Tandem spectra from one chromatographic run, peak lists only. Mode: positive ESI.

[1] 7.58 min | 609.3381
mz: 211.153 291.226 293.206 302.158 309.191 313.216 327.227 328.233 329.238 609.337
Intensity: 3 3 3 3 3 3 13 6 3 100

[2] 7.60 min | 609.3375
mz: 291.228 293.208 294.207 321.235 327.232 328.230 335.128 339.246 359.236 609.337
Intensity: 11 9 5 5 11 8 4 5 4 100

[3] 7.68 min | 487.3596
mz: 98.098 102.059 109.102 113.108 184.135 206.157 305.159 316.315 337.036 487.360
Intensity: 1 1 1 2 1 2 2 2 2 100

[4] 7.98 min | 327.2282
mz: 105.075 109.098 115.074 121.100 183.122 255.061 255.099 266.285 267.280 327.228
Intensity: 12 22 18 15 12 12 12 13 13 100

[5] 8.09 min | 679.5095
mz: 305.246 306.251 349.237 349.267 351.250 352.254 353.262 354.261 378.340 677.472
Intensity: 13 4 3 3 100 22 10 2 2 3

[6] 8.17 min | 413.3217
mz: 91.055 97.098 100.118 137.961 139.981 146.054 159.114 191.116 218.204 413.323
Intensity: 11 11 11 10 9 11 9 9 9 100

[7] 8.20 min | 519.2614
mz: 122.065 307.104 337.044 351.241 363.173 364.173 419.232 439.173 487.256 519.260
Intensity: 15 23 18 26 55 13 12 12 12 100

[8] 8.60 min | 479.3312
mz: 81.070 209.113 210.120 251.051 257.942 265.140 265.244 271.228 272.222 479.334
Intensity: 5 42 13 5 6 8 5 15 9 100

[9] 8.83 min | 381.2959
mz: 83.049 93.076 107.086 139.109 156.082 163.135 214.253 321.312 341.196 381.296
Intensity: 75 37 36 41 36 35 46 86 38 100

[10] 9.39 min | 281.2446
mz: 83.087 93.036 111.085 121.028 134.097 135.116 149.023 150.026 169.094 240.269
Intensity: 17 11 11 14 13 15 100 19 9 13

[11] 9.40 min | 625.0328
mz: 393.968 413.974 455.984 475.990 477.987 540.004 541.005 558.014 622.027 623.030
Intensity: 4 3 3 4 6 15 4 5 100 32

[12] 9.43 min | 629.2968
mz: 130.065 159.113 229.196 234.110 301.140 327.236 340.225 363.173 384.251 495.285
Intensity: 100 19 22 21 26 23 20 19 22 21

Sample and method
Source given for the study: environmental samples
Instrument: maXis
Preparation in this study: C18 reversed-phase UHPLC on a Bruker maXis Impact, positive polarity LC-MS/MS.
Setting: cave
Material: bacterial isolate
Data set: Cave Bacteria Metabolic Profiling
